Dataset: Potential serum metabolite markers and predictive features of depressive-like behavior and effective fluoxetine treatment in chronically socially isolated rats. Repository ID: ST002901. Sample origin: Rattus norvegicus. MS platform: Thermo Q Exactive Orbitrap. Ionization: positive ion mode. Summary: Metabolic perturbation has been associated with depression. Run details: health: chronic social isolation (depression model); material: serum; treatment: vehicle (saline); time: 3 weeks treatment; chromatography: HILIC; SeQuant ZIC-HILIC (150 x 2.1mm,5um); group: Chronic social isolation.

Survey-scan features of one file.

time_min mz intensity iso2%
8.89 729.588 2.0e6 -
8.95 188.070 3.3e8 -
8.95 205.097 2.9e8 -
8.95 703.573 9.0e7 10
8.95 126.066 3.1e7 -
8.95 146.060 2.9e7 -
8.95 258.108 2.3e7 -
8.95 118.065 2.1e7 -
8.95 144.080 1.9e7 -
8.95 132.081 1.1e7 -
8.95 701.557 9.3e6 -
8.95 170.060 7.0e6 -
8.95 689.557 5.1e6 -
8.95 203.139 4.4e6 -
8.95 143.073 3.7e6 -
8.95 123.055 3.6e6 -
8.95 117.057 2.9e6 -
8.95 130.065 2.6e6 -
8.95 115.054 2.2e6 -
9.00 83.060 1.5e8 -
9.00 106.086 4.7e6 -
9.06 568.338 2.6e7 -
9.06 570.355 1.2e7 -
9.06 184.073 9.4e6 -
9.06 550.386 5.6e6 -
9.06 572.370 4.6e6 -
9.06 552.402 3.7e6 -
9.06 608.464 3.1e6 -
9.06 580.432 2.5e6 -
9.06 606.448 2.5e6 -
9.06 248.149 2.0e6 -
9.12 524.371 2.5e8 5
9.12 544.339 1.9e8 5
9.12 548.370 6.1e6 -
9.12 538.386 5.8e6 -
9.17 522.355 1.1e8 -
9.17 510.355 2.2e7 4
9.23 496.340 4.9e8 5
9.23 520.339 2.0e8 -
9.23 518.323 2.1e6 -
9.28 150.058 6.5e7 4
9.28 494.323 1.9e7 -
9.28 156.072 1.3e7 -
9.28 133.032 1.1e7 -
9.28 146.092 6.9e6 -
9.28 104.053 2.3e6 -
9.34 468.308 3.4e7 -
9.34 482.323 3.2e7 4
9.34 560.333 1.3e7 6
9.34 510.392 2.6e6 -
9.39 177.102 1.8e7 -
9.39 508.375 1.3e7 -
9.39 81.045 7.6e6 -
9.39 161.079 6.5e6 -
9.39 104.107 4.9e6 -
9.39 229.154 3.6e6 -
9.39 186.112 3.5e6 -
9.39 146.117 3.3e6 -
9.39 95.060 3.0e6 -
9.39 506.359 2.1e6 -
9.39 144.102 1.9e6 -
9.44 482.359 2.0e7 -
9.44 536.333 4.0e6 -
9.44 248.148 1.8e6 -
9.50 112.050 7.1e7 -
9.50 244.092 3.7e7 -
9.55 162.112 1.0e9 1
9.55 72.081 3.2e7 -
9.55 163.109 3.6e6 -
9.61 118.086 5.8e8 -
9.61 72.081 1.1e8 -
9.61 124.100 3.3e7 -
9.61 119.089 3.1e7 -
9.61 77.091 6.6e6 -
9.61 298.148 5.8e6 -
9.61 148.096 5.2e6 -
9.61 96.080 2.3e6 -
9.66 198.097 2.7e7 1
9.66 261.144 2.2e7 -
9.66 130.086 6.8e6 -
9.66 167.048 6.7e6 -
9.66 294.153 6.4e6 -
9.66 276.143 3.4e6 -
9.71 158.117 8.0e8 -
9.71 81.045 8.6e6 1
9.71 95.060 3.4e6 -
9.71 157.097 3.4e6 -
9.71 141.113 3.2e6 -
9.71 159.114 2.7e6 -
9.71 413.136 2.4e6 -
9.71 119.016 2.2e6 -
9.71 136.042 2.0e6 -
9.76 315.227 1.0e7 -
9.76 158.123 5.4e6 -
9.76 84.063 5.2e6 -
9.82 100.075 5.1e6 -
9.87 131.081 7.1e6 -
9.93 179.040 1.9e6 -
9.98 144.102 7.6e8 -
9.98 145.105 5.6e7 -
9.98 287.195 2.0e7 -
9.98 713.064 1.2e7 75
9.98 711.067 1.0e7 -
9.98 717.059 5.3e6 42
9.98 709.070 4.7e6 -
9.98 338.049 2.4e6 -
9.98 177.043 1.8e6 -
10.04 182.081 8.2e7 -
10.04 261.180 3.2e7 -
10.04 136.075 2.8e7 -
10.04 165.054 1.6e7 -
10.04 123.044 1.4e7 -
10.04 192.108 9.5e6 -
10.04 130.086 7.2e6 -
10.04 147.044 5.4e6 -
10.04 84.064 4.0e6 -
10.04 119.083 4.0e6 -
10.04 118.065 2.7e6 -
10.09 118.086 1.3e9 -
10.09 235.164 1.1e8 1
10.09 119.089 6.9e7 -
10.09 198.097 3.2e7 -
10.09 257.146 2.8e6 -
10.09 180.086 2.2e6 -
10.14 138.055 7.3e7 -
10.14 118.081 8.4e6 -
10.14 119.083 4.9e6 -
10.19 140.068 5.3e6 -
10.25 116.070 8.4e8 -
10.25 122.084 5.5e7 -
10.25 75.075 3.2e6 -
10.25 117.067 3.1e6 -
10.25 231.133 2.7e6 -
10.25 71.068 2.4e6 -
10.25 121.081 1.8e6 -
10.30 160.096 5.0e6 -
10.35 81.045 8.5e6 -
10.35 60.056 3.6e6 -
10.35 84.911 3.5e6 -
10.35 177.134 2.9e6 -
10.35 104.107 2.9e6 -
10.35 105.074 2.1e6 -
10.41 83.060 7.1e7 -
10.41 100.075 3.2e6 -
10.46 156.042 1.1e7 7
10.46 182.057 2.0e6 7
10.63 122.924 6.8e7 16
10.63 79.989 6.0e7 6
10.63 290.846 4.3e7 29
10.63 206.885 3.0e7 21
10.63 458.769 1.3e7 41
10.63 542.730 9.5e6 49
10.63 374.807 8.6e6 34
10.63 626.691 4.7e6 55
10.63 710.652 2.8e6 68
10.63 794.613 1.8e6 79
10.69 79.990 4.3e7 8
10.80 265.111 6.9e6 3
10.80 122.071 3.1e6 -
10.80 247.128 2.0e6 -
10.80 144.102 2.0e6 -
10.80 157.097 1.9e6 -
10.85 229.154 9.6e6 -
10.85 200.068 3.7e6 6
10.85 279.100 2.2e6 -
10.91 117.066 3.1e6 -
10.91 104.107 1.8e6 -
10.96 162.112 1.8e9 1
10.96 83.060 8.5e7 -
10.96 323.216 1.3e7 -
10.96 163.109 7.0e6 -
10.96 247.139 3.0e6 -
10.96 103.039 2.3e6 -
10.96 189.123 1.9e6 -
10.96 102.091 1.8e6 -
11.01 84.064 4.0e6 -
11.07 118.086 6.8e6 -
11.07 95.060 2.8e6 -
11.12 83.060 8.8e7 -
11.12 105.042 2.3e7 -
11.12 126.022 2.2e7 -
11.12 184.094 2.8e6 -
11.12 90.055 2.2e6 -
11.17 305.960 1.4e7 -
11.17 237.972 7.8e6 -
11.17 373.947 6.9e6 -
11.17 441.934 5.7e6 -
11.17 509.922 5.2e6 -
11.17 211.012 3.5e6 -
11.23 64.016 3.3e8 -
11.23 226.951 2.3e8 1
11.23 90.976 1.6e8 -
11.23 158.964 1.0e8 1
11.23 362.925 7.2e7 2
11.23 430.913 6.8e7 2
11.23 294.938 4.9e7 1
11.23 498.900 4.6e7 3
11.23 566.887 3.5e7 -
11.23 634.874 2.7e7 3
11.23 702.861 1.9e7 -
11.23 240.966 6.5e6 -
11.23 444.928 4.5e6 -
11.23 577.909 4.0e6 -
11.23 376.941 3.9e6 -
11.23 135.003 3.7e6 -
11.23 645.896 3.5e6 -
11.23 512.916 3.4e6 -
11.23 580.903 3.2e6 -
11.23 648.890 2.5e6 -
11.23 713.883 2.5e6 -
11.23 176.029 2.1e6 -
11.23 270.977 2.1e6 -
11.23 600.881 1.9e6 -
11.28 105.042 2.2e8 -
11.28 132.003 3.6e7 -
11.28 134.019 3.4e7 -
11.28 269.993 2.0e7 -
11.28 473.955 7.3e6 -
11.28 337.980 5.1e6 -
11.28 677.916 3.8e6 -
11.28 813.890 2.9e6 -
11.28 202.006 2.7e6 -
11.28 172.979 2.6e6 -
11.28 308.954 2.4e6 -
11.28 106.039 1.9e6 -
11.34 64.016 3.1e8 -
11.34 90.055 5.4e7 -
11.34 164.029 3.5e7 -
11.34 300.003 1.3e7 -
11.34 120.065 6.6e6 -
11.34 405.967 6.4e6 -
11.34 541.942 5.5e6 -
11.34 367.991 4.5e6 -
11.34 609.929 4.3e6 -
11.34 435.978 4.2e6 -
11.34 232.016 4.1e6 -
11.34 503.965 3.5e6 -
11.34 745.904 3.0e6 -
11.34 571.952 2.8e6 -
11.34 639.939 2.7e6 -
11.39 90.976 1.4e8 -
11.39 133.080 4.3e6 -
11.39 244.027 2.1e6 -
11.45 64.016 2.3e8 -
11.45 154.058 2.3e7 -
11.45 176.040 1.8e7 -
11.45 312.014 3.6e6 -
11.45 219.071 2.8e6 -
11.45 197.089 2.4e6 -
11.45 703.865 1.9e6 -
11.50 770.849 1.4e7 -
11.50 838.836 8.7e6 4
11.50 804.842 4.0e6 -
11.50 736.855 3.4e6 -
11.50 668.868 2.8e6 -
11.61 106.046 6.5e6 -
11.72 83.060 6.0e7 -
11.72 214.006 1.4e7 -
11.72 192.024 1.2e7 -
11.72 281.993 1.0e7 -
11.72 148.060 7.9e6 -
11.72 349.980 4.3e6 -
11.72 417.967 4.1e6 -
11.72 485.955 3.2e6 -
11.72 553.942 2.3e6 -
11.72 621.929 2.0e6 -
11.72 130.050 1.8e6 -
11.77 129.066 3.5e7 -
11.77 173.029 1.1e7 -
11.77 309.004 2.3e6 -
11.82 64.016 1.4e8 -
11.82 104.107 2.4e6 -
11.88 83.060 7.8e7 -
11.88 90.976 5.8e7 -
11.88 81.045 6.6e6 -
11.88 863.958 1.8e6 -
11.93 327.014 1.0e7 -
11.93 395.002 5.6e6 -
11.93 230.095 2.2e6 -
11.99 191.040 9.5e7 -
11.99 359.090 1.3e7 -
11.99 259.027 8.2e6 -
11.99 76.039 5.6e6 -
11.99 337.108 4.4e6 -
12.04 147.076 1.2e8 1
12.04 130.050 8.0e7 1
12.04 169.058 1.8e7 -
12.04 84.044 6.7e6 -
12.04 120.003 5.6e6 -
12.04 171.076 5.5e6 -
12.10 166.053 4.6e6 -
12.10 188.035 2.2e6 -
12.10 210.017 1.9e6 -
12.15 106.050 1.5e7 -
12.21 106.050 6.5e7 -
12.21 133.061 1.8e7 -
12.21 81.045 7.3e6 -
12.21 150.013 7.3e6 -
12.21 118.086 4.3e6 -
12.21 212.100 4.3e6 -
12.21 110.057 3.5e6 -
12.21 177.024 3.3e6 -
12.21 88.039 3.0e6 -
12.21 95.060 3.0e6 -
12.21 190.118 2.8e6 -
12.21 60.045 2.1e6 -
12.21 132.102 2.1e6 -
12.26 104.107 1.9e6 -
12.48 83.060 4.7e7 -
12.54 229.118 2.2e6 -
12.60 83.060 6.1e7 -
12.60 118.086 3.8e6 -
12.60 100.076 2.6e6 -
12.65 205.081 7.2e6 -
12.71 105.042 2.2e6 -
12.76 83.060 8.8e7 -
12.76 176.103 7.4e7 -
12.76 159.076 5.6e7 -
12.76 198.084 2.4e7 -
12.76 113.071 4.3e6 -
12.76 116.070 3.8e6 -
12.76 90.055 2.1e6 -
12.76 132.102 1.9e6 -
12.81 100.075 4.7e6 -
13.04 276.118 1.0e7 -
13.04 403.229 1.9e6 -
13.04 216.063 1.9e6 -
13.37 255.064 1.4e7 4
13.42 81.045 6.5e6 -
13.42 118.086 2.7e6 -
13.42 95.060 2.6e6 -
13.53 83.060 5.4e7 -
13.59 632.815 3.1e6 -
13.75 118.086 2.4e6 -
13.97 258.110 2.7e8 1
13.97 280.091 2.6e7 1
13.97 537.194 1.3e7 4
13.97 515.212 9.2e6 4
13.97 104.107 3.6e6 -
13.97 184.073 2.8e6 -
14.03 83.060 9.7e7 -
14.03 81.045 5.9e6 -
14.08 118.086 2.3e6 -
14.30 81.045 5.8e6 -
14.52 83.060 6.4e7 -
14.52 104.107 2.3e6 -
14.52 245.185 2.2e6 -
14.74 81.045 5.5e6 -
14.74 151.035 4.3e6 -
14.91 203.150 1.3e7 -
14.91 84.064 2.8e6 -
15.35 83.060 6.0e7 -
15.35 188.139 2.2e7 -
15.51 182.985 6.7e6 5
15.51 144.982 2.8e6 41
15.51 197.000 2.5e6 8
15.79 174.123 3.1e6 -
15.84 81.045 5.6e6 -
15.84 104.107 2.4e6 -
15.89 170.092 1.7e7 -
15.89 124.087 3.8e6 -
15.95 81.045 5.7e6 -
15.95 189.134 4.3e6 -
16.17 156.076 2.0e8 -
16.17 83.060 7.9e7 -
16.17 110.071 4.8e7 -
16.17 165.087 3.2e7 -
16.17 118.079 1.0e7 -
16.17 178.058 4.7e6 1
16.17 95.060 2.8e6 -
16.28 81.045 5.3e6 -
16.28 118.086 1.9e6 -
16.39 161.128 7.8e6 -
16.44 175.143 7.2e6 -
16.50 175.119 2.2e8 1
16.50 185.127 1.5e7 -
16.50 130.097 3.5e6 -
16.50 349.229 3.4e6 7
16.50 176.116 3.2e6 -
16.50 158.092 3.0e6 -
16.55 83.060 7.7e7 -
16.55 116.070 3.2e6 -
16.55 197.100 2.1e6 -
16.66 170.092 3.7e7 -
16.66 191.138 3.3e6 -
16.93 147.113 2.2e8 -
16.93 130.086 1.1e8 -
16.93 148.116 1.5e7 -
16.93 84.081 1.3e7 -
16.93 155.127 9.1e6 -
16.93 137.103 4.1e6 -
16.93 129.102 4.0e6 -
16.93 84.064 3.3e6 -
16.99 118.086 2.0e6 -
17.04 104.107 1.8e6 -
17.10 246.181 7.1e6 -
17.15 81.045 5.1e6 -
17.15 241.129 3.8e6 -
17.26 189.159 8.2e7 -
17.26 133.097 3.2e7 -
